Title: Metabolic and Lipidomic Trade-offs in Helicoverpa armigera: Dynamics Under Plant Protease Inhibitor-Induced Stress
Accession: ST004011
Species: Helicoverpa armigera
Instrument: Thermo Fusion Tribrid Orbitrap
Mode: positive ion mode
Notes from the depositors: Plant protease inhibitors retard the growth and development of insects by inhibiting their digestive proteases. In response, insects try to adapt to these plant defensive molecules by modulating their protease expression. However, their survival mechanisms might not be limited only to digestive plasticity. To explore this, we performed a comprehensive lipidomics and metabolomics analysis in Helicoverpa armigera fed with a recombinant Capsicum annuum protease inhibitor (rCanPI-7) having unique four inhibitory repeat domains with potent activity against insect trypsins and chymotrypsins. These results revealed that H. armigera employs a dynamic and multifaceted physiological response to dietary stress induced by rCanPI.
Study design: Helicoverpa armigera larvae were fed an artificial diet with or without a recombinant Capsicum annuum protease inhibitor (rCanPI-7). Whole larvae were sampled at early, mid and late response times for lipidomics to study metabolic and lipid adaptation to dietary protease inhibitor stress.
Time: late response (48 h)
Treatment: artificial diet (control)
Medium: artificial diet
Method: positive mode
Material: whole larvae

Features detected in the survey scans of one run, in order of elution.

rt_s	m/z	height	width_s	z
156	998.583	1.1e5	11	-
156	516.241	1.0e5	14	-
156	1039.084	1.0e5	14	-
156	332.316	5.8e4	14	-
158	511.304	2.0e5	16	-
158	545.330	1.5e5	25	-
158	999.543	1.1e5	18	-
158	482.369	1.1e5	7	-
158	836.484	1.0e5	11	-
158	506.289	9.2e4	12	-
158	584.227	8.1e4	23	-
158	502.282	7.9e4	12	-
158	1057.564	7.3e4	7	-
158	1164.767	4.3e4	9	-
159	1041.591	7.1e5	19	1
159	330.324	3.9e5	7	-
159	522.257	3.3e5	25	-
159	530.322	3.1e5	25	-
159	634.453	1.2e5	9	-
159	886.616	1.1e5	11	-
159	493.293	1.0e5	23	-
159	678.297	1.0e5	27	-
159	339.337	7.2e4	9	-
159	293.175	6.0e4	12	-
159	1167.787	5.2e4	11	-
161	840.574	8.0e5	25	1
161	610.310	6.4e5	25	1
161	547.359	1.5e5	23	1
161	590.245	1.5e5	18	-
161	862.556	1.2e5	13	-
161	791.956	1.1e5	9	2
161	372.347	7.5e4	16	-
161	533.286	5.0e4	18	-
161	311.222	4.5e4	34	-
163	330.348	5.2e5	14	1
163	330.326	4.3e5	14	-
163	546.280	1.7e5	21	-
163	352.318	1.4e5	14	-
163	914.611	1.4e5	12	1
163	315.157	1.1e5	12	-
163	1050.594	8.3e4	13	-
163	438.343	7.5e4	16	-
163	373.295	7.3e4	20	-
163	1021.525	7.2e4	9	-
163	343.222	6.0e4	14	-
163	317.209	5.8e4	12	-
163	621.302	5.7e4	12	-
163	453.270	4.7e4	12	-
163	494.369	4.4e4	12	-
165	355.284	3.0e5	21	1
165	330.346	2.6e5	12	1
165	330.352	1.6e5	16	-
165	403.233	8.5e4	14	-
165	425.215	8.0e4	11	-
165	600.280	7.5e4	14	-
165	816.628	7.5e4	11	1
165	332.124	7.2e4	12	-
165	353.353	7.2e4	18	-
165	328.564	7.1e4	13	-
165	394.329	7.0e4	11	-
165	658.232	5.4e4	25	-
166	838.558	8.8e5	18	1
166	395.277	5.3e5	16	1
166	411.251	1.5e5	16	-
166	632.456	1.2e5	18	1
166	518.340	1.2e5	25	-
166	590.427	1.1e5	14	-
166	397.306	8.6e4	20	-
166	499.325	6.1e4	16	-
166	329.160	5.2e4	18	-
166	349.235	4.9e4	7	-
168	531.335	3.0e5	18	1
168	539.320	2.6e5	12	1
168	486.294	1.3e5	12	-
168	1058.653	1.1e5	9	1
168	525.254	1.0e5	21	-
168	322.274	6.2e4	11	-
168	261.221	6.0e4	27	-
168	746.285	5.9e4	21	-
168	568.263	5.0e4	25	-
168	575.398	4.8e4	20	-
168	303.309	4.2e4	29	-
168	654.458	4.2e4	25	-
170	509.280	4.2e5	21	1
170	506.421	3.1e5	14	1
170	319.224	2.2e5	16	1
170	860.540	1.6e5	16	1
170	546.401	1.2e5	14	-
170	555.293	7.5e4	11	-
170	417.204	6.8e4	9	-
170	335.198	4.8e4	14	-
170	392.314	4.3e4	27	-
172	353.266	9.0e5	14	1
172	279.232	6.7e5	25	1
172	546.356	4.9e5	25	-
172	297.242	4.5e5	27	-
172	326.378	1.5e5	16	1
172	341.206	1.3e5	18	1
172	502.374	1.1e5	16	-
172	379.248	1.1e5	16	1
172	369.240	8.7e4	18	-
172	316.285	8.7e4	18	-
172	281.248	8.1e4	14	-
172	568.338	7.6e4	16	-
172	805.516	6.7e4	11	1
172	367.246	5.1e4	7	-
172	324.290	5.1e4	23	-
174	284.331	7.0e5	16	1
174	300.326	3.9e5	14	1
174	299.258	8.6e4	13	-
174	307.311	8.4e4	16	-
174	772.602	6.6e4	13	-
174	409.194	4.9e4	16	-
174	331.284	4.5e4	16	-
175	328.285	4.9e5	16	1
175	272.258	1.1e5	20	-
175	287.222	1.0e5	29	-
175	825.670	6.7e4	11	-
175	496.299	5.4e4	13	-
175	556.338	5.4e4	9	-
175	982.631	5.0e4	11	-
175	656.474	4.6e4	23	-
177	534.355	3.2e5	14	1
177	478.329	3.1e5	13	1
177	1015.674	2.8e5	11	1
177	1037.656	2.6e5	11	1
177	313.274	2.5e5	18	1
177	973.627	2.3e5	13	1
177	374.259	2.2e5	14	1
177	836.540	2.1e5	13	1
177	781.644	1.4e5	9	1
177	654.297	1.1e5	16	1
177	995.609	1.1e5	13	1
177	458.348	1.0e5	20	1
177	493.077	9.8e4	7	-
177	499.637	9.8e4	7	-
177	765.989	9.4e4	7	-
177	298.246	8.7e4	27	-
177	805.644	8.3e4	9	-
177	848.600	8.0e4	9	-
177	580.293	7.2e4	14	-
177	497.315	7.1e4	11	-
177	641.499	6.6e4	11	-
177	722.285	6.2e4	14	1
177	642.362	6.0e4	16	-
177	429.089	5.4e4	27	-
177	716.268	5.2e4	16	-
177	526.432	5.1e4	27	-
177	269.190	5.0e4	14	-
177	890.610	4.8e4	11	-
177	439.365	4.7e4	16	-
177	370.332	4.7e4	18	-
177	477.182	4.2e4	20	-
179	400.379	1.0e6	21	1
179	303.217	5.0e5	14	1
179	586.310	4.8e5	14	1
179	496.362	4.0e5	14	1
179	1013.656	4.0e5	9	1
179	327.337	3.6e5	14	1
179	991.674	2.7e5	11	1
179	496.368	1.7e5	16	-
179	1017.590	9.5e4	11	1
179	356.363	7.1e4	14	-
179	576.281	7.0e4	16	-
179	599.381	5.8e4	27	-
179	1004.613	5.4e4	14	1
179	467.302	4.9e4	25	-
179	349.319	4.9e4	18	-
179	602.283	4.4e4	14	-
181	851.686	1.0e5	14	1
181	496.374	1.0e5	14	-
181	777.989	9.9e4	9	-
181	688.521	7.7e4	18	-
181	496.301	7.2e4	13	-
181	476.276	7.0e4	14	-
181	341.173	5.2e4	13	-
181	577.367	4.9e4	30	-
183	325.199	2.3e5	14	1
183	378.334	7.6e4	13	-
183	648.280	4.9e4	13	-
184	356.365	1.5e5	11	-
184	638.463	8.8e4	18	1
184	414.322	8.3e4	13	-
184	399.358	7.7e4	9	-
184	298.347	6.6e4	13	-
184	404.283	5.0e4	11	-
184	397.294	4.3e4	29	-
186	351.251	2.4e5	30	1
186	370.295	9.8e4	13	-
186	288.922	9.2e4	14	-
186	402.358	7.3e4	9	-
186	539.241	6.2e4	29	-
186	390.358	6.0e4	13	-
186	645.434	5.5e4	27	-
186	746.563	5.1e4	27	-
186	621.437	5.1e4	25	-
186	422.411	4.6e4	9	-
186	524.271	4.6e4	7	-
188	331.224	3.2e5	9	1
188	326.269	1.3e5	7	-
188	497.258	8.1e4	5	-
188	423.262	7.1e4	5	-
188	309.204	5.6e4	13	-
188	609.473	4.6e4	21	-
190	507.272	3.7e5	11	-
190	523.246	2.3e5	11	-
190	373.193	1.4e5	11	-
191	840.573	5.3e5	9	-
191	792.004	4.2e5	10	-
191	486.293	2.9e5	5	-
191	202.078	2.5e5	14	-
191	642.495	2.5e5	28	-
191	600.469	2.0e5	9	-
193	523.329	9.0e5	17	-
193	1039.671	8.4e5	10	1
193	523.384	7.6e5	9	-
193	1134.678	6.2e5	5	-
193	928.637	6.1e5	9	1
193	1133.674	5.1e5	7	-
193	877.701	4.6e5	12	-
193	667.514	4.3e5	34	-
193	839.006	4.1e5	23	2
193	333.300	3.2e5	14	-
193	1053.681	2.4e5	16	-
193	1064.677	2.3e5	7	-
193	606.309	2.0e5	35	-
195	1041.687	4.4e5	14	1
195	1053.180	4.2e5	9	-
195	280.655	1.3e5	17	-
197	525.917	5.6e5	9	-
197	1081.660	5.4e5	9	1
197	518.832	5.1e5	9	-
197	999.643	4.6e5	7	-
197	541.328	4.1e5	12	2
197	1052.647	3.4e5	12	-
197	997.624	3.0e5	18	-
197	1062.677	2.8e5	10	2
197	1032.157	2.1e5	12	-
197	436.282	2.0e5	12	-
199	353.353	1.0e6	23	1
199	522.319	7.1e5	17	1
199	522.412	4.9e5	16	-
199	522.405	4.3e5	16	-
199	344.316	4.3e5	21	-
199	556.442	2.6e5	30	-
199	1057.158	2.6e5	25	-
199	874.702	2.2e5	14	1
199	705.421	2.2e5	18	-
199	1053.148	2.0e5	19	1
199	293.248	1.7e5	28	-
199	794.019	1.6e5	12	2
199	1095.167	1.1e5	16	-
200	780.981	3.3e5	7	-
200	933.594	2.4e5	9	-
200	783.989	1.5e5	25	-
202	1044.662	7.0e5	16	2
202	522.399	5.4e5	18	-
202	1024.142	4.5e5	14	-
202	328.321	4.2e5	17	-
202	981.593	3.6e5	14	1
202	784.491	2.6e5	14	-
202	794.980	2.0e5	35	-
202	1042.155	1.9e5	12	1
202	1031.654	1.7e5	16	-
202	668.517	1.7e5	18	-
202	1036.136	1.0e5	21	-
204	1039.611	1.5e5	7	1
204	398.233	1.2e5	12	-
205	1090.149	2.1e5	21	-
205	1086.638	1.5e5	12	-
205	1010.631	7.3e4	7	2
207	1055.654	5.9e5	25	2
207	522.320	4.4e5	21	-
207	844.605	3.5e5	18	1
207	1034.629	2.2e5	18	2
207	1168.798	1.7e5	16	1
207	600.469	1.3e5	25	-
207	1057.660	9.8e4	16	-
207	795.983	9.8e4	21	-
209	1045.623	8.0e5	27	1
209	1046.123	2.0e5	16	-
209	1025.144	9.1e4	13	-
211	346.332	2.4e5	27	-
211	795.482	2.4e5	11	-
211	344.352	2.2e5	13	-
211	841.577	1.4e5	9	-
211	870.620	1.1e5	14	-
211	566.394	1.1e5	23	-
211	828.974	9.8e4	23	-
211	674.296	6.3e4	7	-
213	312.326	4.7e5	28	1
213	613.328	3.1e5	32	-
213	512.415	2.3e5	25	-
213	444.369	2.3e5	13	-
213	449.278	8.4e4	18	-
213	828.512	8.3e4	7	-
213	1096.672	6.8e4	18	-
213	398.363	5.4e4	9	-
214	954.654	5.5e5	14	1
214	544.362	1.6e5	22	-
214	533.340	9.4e4	9	-
214	525.276	8.8e4	11	-
214	504.297	8.0e4	13	-
214	455.287	7.6e4	23	-
214	285.242	6.7e4	25	-
216	1047.154	6.0e5	14	2
216	791.971	9.6e4	18	-
216	1011.631	8.0e4	14	-
216	332.228	7.9e4	25	-
216	742.284	6.4e4	31	-
216	866.587	6.2e4	18	-
216	310.310	6.1e4	22	-
218	277.216	6.3e5	27	1
218	964.593	2.0e5	13	1
218	890.624	1.6e5	16	1
218	1087.141	1.4e5	20	-
218	1007.529	1.2e5	14	-
218	562.320	1.1e5	20	-
218	1026.131	9.2e4	11	-
218	833.992	8.2e4	21	-
218	1037.122	8.1e4	11	2
218	912.606	8.1e4	14	-
218	980.623	7.8e4	14	-
218	333.170	5.4e4	18	-
218	394.296	5.2e4	13	-
220	337.201	7.7e5	14	1
220	503.294	5.2e5	36	1
220	462.298	3.8e5	16	1
220	351.180	2.9e5	14	-
220	786.479	1.4e5	16	2
220	1069.721	1.1e5	13	1
220	1167.786	1.1e5	23	-
220	506.326	6.7e4	20	-
220	986.574	6.1e4	7	-
220	1025.557	4.9e4	16	-
220	286.274	4.2e4	13	-
222	368.352	3.1e5	18	1
222	468.390	2.2e5	27	-
222	467.279	1.8e5	20	1
222	456.406	1.2e5	16	-
222	1091.703	7.4e4	13	1
222	485.263	7.2e4	16	-
222	533.841	7.2e4	14	-
222	522.292	7.1e4	13	-
223	354.337	3.5e5	25	1
223	1044.595	1.9e5	14	-
223	401.382	8.3e4	23	-
223	522.471	7.8e4	13	-
223	251.047	6.2e4	14	-
223	1103.580	6.0e4	13	-
223	654.231	5.9e4	11	-
223	674.297	5.8e4	16	-
223	586.327	4.9e4	11	-
223	511.829	4.8e4	14	-
225	570.353	4.5e5	16	1
225	424.363	1.7e5	31	-
225	522.443	6.0e4	9	-
225	816.288	4.9e4	31	-
225	319.190	4.1e4	13	-
227	524.272	3.4e5	47	-
227	640.396	2.3e5	36	1
227	680.313	2.0e5	40	-
227	330.300	1.9e5	16	-
227	602.297	1.4e5	25	-
227	311.295	9.3e4	16	-
227	544.316	9.0e4	13	-
227	517.337	7.7e4	12	-
227	649.467	4.9e4	18	-
227	375.335	4.2e4	18	-
229	842.589	7.1e5	13	1
229	592.261	1.5e5	40	-
229	864.571	1.4e5	11	1
229	830.555	1.4e5	22	1
229	690.458	1.1e5	14	1
229	695.413	9.5e4	15	1
229	748.301	9.2e4	45	-
229	647.450	5.4e4	18	-
231	532.338	2.5e5	15	1
231	331.225	2.4e5	33	-
231	525.243	1.3e5	11	-
231	372.347	1.0e5	36	-
231	539.372	8.3e4	15	-
231	380.337	8.2e4	31	1
231	363.311	7.7e4	15	-
231	660.248	7.1e4	33	1
231	326.305	4.2e4	31	-
232	346.272	4.0e5	15	1
232	525.276	1.1e5	20	-
232	343.222	9.0e4	16	-
232	506.421	6.1e4	15	-
232	582.232	4.2e4	16	-
234	440.374	5.3e4	11	-
234	411.209	4.8e4	16	-
236	432.405	4.9e4	22	-
236	728.236	4.5e4	25	-
238	319.284	3.2e5	38	1
240	336.311	7.6e4	20	-
240	370.405	4.9e4	15	-
240	557.310	4.4e4	11	-
242	529.327	7.2e5	36	1
